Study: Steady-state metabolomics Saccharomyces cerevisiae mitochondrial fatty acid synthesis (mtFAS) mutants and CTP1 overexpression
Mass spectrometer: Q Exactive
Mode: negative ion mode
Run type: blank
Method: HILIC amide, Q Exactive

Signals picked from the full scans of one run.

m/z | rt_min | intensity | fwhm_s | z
110.025 | 2.62 | 1.7e6 | 11 | -
285.110 | 2.62 | 1.5e6 | 5 | -
134.895 | 2.62 | 1.4e6 | 2 | -
161.036 | 2.62 | 1.1e6 | 11 | -
180.042 | 2.62 | 1.0e6 | 8 | -
153.067 | 2.62 | 1.0e6 | 8 | -
298.106 | 2.62 | 9.6e5 | 3 | -
324.121 | 2.62 | 9.4e5 | 3 | -
81.046 | 2.63 | 5.1e6 | 3 | -
141.067 | 2.63 | 1.1e6 | 11 | -
220.084 | 2.64 | 1.1e6 | 11 | -
92.029 | 2.64 | 1.1e6 | 3 | -
108.021 | 2.65 | 5.2e6 | 3 | -
119.049 | 2.65 | 2.2e6 | 8 | -
135.040 | 2.65 | 1.8e6 | 11 | -
149.055 | 2.65 | 1.6e6 | 11 | -
204.078 | 2.65 | 1.3e6 | 14 | -
80.002 | 2.65 | 1.0e6 | 4 | -
101.000 | 2.65 | 1.4e6 | 3 | -
142.016 | 2.65 | 1.2e6 | 4 | -
163.026 | 2.65 | 1.2e6 | 3 | -
154.029 | 2.65 | 9.6e5 | 5 | -
198.067 | 2.65 | 9.4e5 | 4 | -
134.073 | 2.66 | 6.2e6 | 15 | -
138.067 | 2.66 | 5.7e6 | 14 | -
110.036 | 2.66 | 5.6e6 | 9 | -
119.062 | 2.66 | 5.5e6 | 66 | -
199.063 | 2.66 | 5.4e6 | 11 | -
135.057 | 2.66 | 5.3e6 | 15 | -
205.073 | 2.66 | 5.3e6 | 16 | -
172.052 | 2.66 | 5.0e6 | 11 | -
164.047 | 2.66 | 4.7e6 | 18 | -
203.094 | 2.66 | 4.6e6 | 11 | -
97.041 | 2.66 | 4.5e6 | 6 | -
166.062 | 2.66 | 3.9e6 | 4 | -
240.089 | 2.66 | 3.8e6 | 9 | -
178.062 | 2.66 | 3.6e6 | 12 | -
191.058 | 2.66 | 3.4e6 | 18 | -
176.047 | 2.66 | 3.3e6 | 11 | -
117.046 | 2.66 | 3.3e6 | 17 | -
190.062 | 2.66 | 3.2e6 | 11 | -
164.083 | 2.66 | 3.1e6 | 15 | -
165.078 | 2.66 | 3.0e6 | 15 | -
151.052 | 2.66 | 3.0e6 | 9 | -
131.062 | 2.66 | 2.9e6 | 18 | -
94.030 | 2.66 | 2.7e6 | 9 | -
186.067 | 2.66 | 2.7e6 | 11 | -
180.078 | 2.66 | 2.5e6 | 9 | -
232.084 | 2.66 | 2.5e6 | 4 | -
151.063 | 2.66 | 2.4e6 | 4 | -
92.034 | 2.66 | 2.1e6 | 8 | -
149.036 | 2.66 | 2.1e6 | 11 | -
258.099 | 2.66 | 2.1e6 | 2 | -
168.057 | 2.66 | 2.1e6 | 3 | -
93.046 | 2.66 | 2.1e6 | 11 | -
188.083 | 2.66 | 2.0e6 | 11 | -
154.062 | 2.66 | 1.9e6 | 9 | -
188.047 | 2.66 | 1.9e6 | 10 | -
127.052 | 2.66 | 1.8e6 | 4 | -
140.047 | 2.66 | 1.7e6 | 11 | -
163.052 | 2.66 | 1.7e6 | 11 | -
172.088 | 2.66 | 1.7e6 | 2 | -
145.041 | 2.66 | 1.7e6 | 10 | -
92.014 | 2.66 | 1.6e6 | 9 | -
149.072 | 2.66 | 1.5e6 | 10 | -
137.047 | 2.66 | 1.5e6 | 7 | -
137.072 | 2.66 | 1.5e6 | 9 | -
111.057 | 2.66 | 1.5e6 | 4 | -
165.067 | 2.66 | 1.4e6 | 5 | -
107.062 | 2.66 | 1.3e6 | 6 | -
184.052 | 2.66 | 1.2e6 | 9 | -
90.035 | 2.66 | 1.1e6 | 11 | -
147.044 | 2.66 | 1.1e6 | 9 | -
96.046 | 2.66 | 1.1e6 | 4 | -
170.036 | 2.66 | 1.0e6 | 21 | -
157.016 | 2.68 | 1.1e6 | 5 | -
136.056 | 2.68 | 1.2e6 | 19 | -
108.046 | 2.68 | 1.1e6 | 12 | -
242.105 | 2.69 | 3.3e6 | 14 | -
215.094 | 2.69 | 2.7e6 | 14 | -
269.115 | 2.69 | 2.5e6 | 10 | -
244.084 | 2.69 | 2.4e6 | 6 | -
231.089 | 2.69 | 2.0e6 | 2 | -
192.078 | 2.69 | 2.0e6 | 11 | -
219.089 | 2.69 | 1.8e6 | 15 | -
160.088 | 2.69 | 1.8e6 | 16 | -
246.099 | 2.69 | 1.8e6 | 7 | -
215.058 | 2.69 | 1.8e6 | 4 | -
272.115 | 2.69 | 1.7e6 | 3 | -
256.084 | 2.69 | 1.6e6 | 11 | -
283.131 | 2.69 | 1.6e6 | 6 | -
299.126 | 2.69 | 1.4e6 | 2 | -
202.062 | 2.69 | 1.4e6 | 2 | -
229.073 | 2.69 | 1.4e6 | 15 | -
192.089 | 2.69 | 1.3e6 | 5 | -
283.264 | 2.69 | 1.2e6 | 5 | -
243.089 | 2.69 | 1.2e6 | 9 | -
259.095 | 2.69 | 1.2e6 | 9 | -
271.131 | 2.69 | 1.2e6 | 6 | -
293.116 | 2.69 | 1.2e6 | 6 | -
324.121 | 2.69 | 1.1e6 | 4 | -
287.126 | 2.69 | 1.1e6 | 3 | -
283.095 | 2.69 | 1.1e6 | 5 | -
273.110 | 2.69 | 1.1e6 | 7 | -
245.079 | 2.69 | 1.1e6 | 4 | -
148.088 | 2.69 | 1.1e6 | 17 | -
322.142 | 2.69 | 1.1e6 | 3 | -
333.121 | 2.69 | 1.0e6 | 5 | -
304.131 | 2.69 | 1.0e6 | 5 | -
205.109 | 2.69 | 1.0e6 | 7 | -
295.131 | 2.69 | 1.0e6 | 13 | -
260.115 | 2.70 | 9.9e5 | 11 | -
204.053 | 2.70 | 9.7e5 | 8 | -
224.094 | 2.71 | 5.9e6 | 15 | -
195.068 | 2.71 | 4.1e6 | 11 | -
144.021 | 2.71 | 3.5e6 | 11 | -
213.078 | 2.71 | 3.4e6 | 15 | -
129.046 | 2.71 | 3.1e6 | 11 | -
129.034 | 2.71 | 2.7e6 | 15 | -
167.036 | 2.71 | 2.2e6 | 16 | -
143.049 | 2.71 | 1.8e6 | 3 | -
220.063 | 2.71 | 1.5e6 | 2 | -
257.079 | 2.71 | 1.3e6 | 9 | -
191.094 | 2.71 | 4.1e6 | 16 | -
230.105 | 2.71 | 4.0e6 | 5 | -
176.083 | 2.71 | 3.8e6 | 15 | -
147.057 | 2.71 | 3.0e6 | 11 | -
238.073 | 2.71 | 2.0e6 | 11 | -
209.083 | 2.71 | 1.7e6 | 17 | -
308.126 | 2.71 | 1.6e6 | 4 | -
244.120 | 2.71 | 1.4e6 | 5 | -
256.120 | 2.71 | 1.2e6 | 9 | -
335.137 | 2.71 | 1.1e6 | 6 | -
270.100 | 2.71 | 1.0e6 | 9 | -
277.120 | 2.71 | 9.8e5 | 5 | -
80.002 | 2.73 | 1.3e6 | 2 | -
154.029 | 2.73 | 1.2e6 | 10 | -
93.013 | 2.73 | 1.1e6 | 12 | -
213.098 | 2.73 | 9.8e5 | 11 | -
124.056 | 2.74 | 1.3e6 | 3 | -
122.073 | 2.74 | 2.1e6 | 9 | -
124.015 | 2.75 | 3.8e6 | 3 | -
134.040 | 2.75 | 1.7e6 | 9 | -
107.013 | 2.75 | 1.4e6 | 4 | -
82.030 | 2.75 | 5.9e6 | 1 | -
297.110 | 2.75 | 1.4e6 | 11 | -
200.083 | 2.75 | 1.1e6 | 15 | -
247.074 | 2.75 | 1.0e6 | 5 | -
245.104 | 2.75 | 9.5e5 | 2 | -
145.041 | 2.75 | 9.5e5 | 2 | -
94.041 | 2.77 | 2.2e6 | 16 | -
283.264 | 2.77 | 1.2e6 | 5 | -
82.041 | 2.77 | 6.7e6 | 3 | -
81.046 | 2.77 | 5.2e6 | 6 | -
107.038 | 2.77 | 4.1e6 | 4 | -
135.044 | 2.78 | 9.3e5 | 2 | -
170.047 | 2.79 | 5.6e6 | 11 | -
79.030 | 2.79 | 3.2e6 | 16 | -
133.016 | 2.79 | 2.3e6 | 6 | -
142.016 | 2.79 | 1.6e6 | 5 | -
210.042 | 2.79 | 1.0e6 | 3 | -
269.079 | 2.79 | 9.5e5 | 17 | -
106.045 | 2.80 | 6.0e6 | 2 | -
106.049 | 2.80 | 1.3e6 | 5 | -
92.029 | 2.80 | 1.3e6 | 10 | -
118.045 | 2.80 | 1.1e6 | 6 | -
137.055 | 2.80 | 1.0e6 | 24 | -
106.018 | 2.80 | 1.0e6 | 9 | -
239.105 | 2.80 | 6.5e6 | 6 | 1
214.110 | 2.80 | 3.5e6 | 3 | -
226.110 | 2.80 | 2.9e6 | 10 | -
241.121 | 2.80 | 2.5e6 | 4 | -
199.099 | 2.80 | 2.5e6 | 2 | -
187.099 | 2.80 | 2.2e6 | 4 | -
175.099 | 2.80 | 2.2e6 | 10 | -
293.127 | 2.80 | 2.1e6 | 2 | -
290.116 | 2.80 | 2.0e6 | 2 | -
279.100 | 2.80 | 2.0e6 | 2 | -
308.126 | 2.80 | 2.0e6 | 2 | -
296.126 | 2.80 | 1.9e6 | 2 | -
319.142 | 2.80 | 1.8e6 | 2 | -
307.142 | 2.80 | 1.7e6 | 1 | -
238.110 | 2.80 | 1.7e6 | 8 | -
252.089 | 2.80 | 1.6e6 | 3 | -
227.094 | 2.80 | 1.6e6 | 3 | -
231.100 | 2.80 | 1.6e6 | 3 | -
306.111 | 2.80 | 1.5e6 | 3 | -
284.126 | 2.80 | 1.4e6 | 3 | -
304.131 | 2.80 | 1.4e6 | 2 | -
310.142 | 2.80 | 1.3e6 | 2 | -
277.120 | 2.80 | 1.3e6 | 2 | -
211.099 | 2.80 | 1.3e6 | 3 | -
179.094 | 2.80 | 1.3e6 | 3 | -
245.115 | 2.80 | 1.3e6 | 3 | -
288.100 | 2.80 | 1.3e6 | 3 | -
190.110 | 2.80 | 1.3e6 | 6 | -
234.078 | 2.80 | 1.2e6 | 16 | -
323.137 | 2.80 | 1.2e6 | 2 | -
346.153 | 2.80 | 1.2e6 | 4 | -
163.099 | 2.80 | 1.1e6 | 14 | -
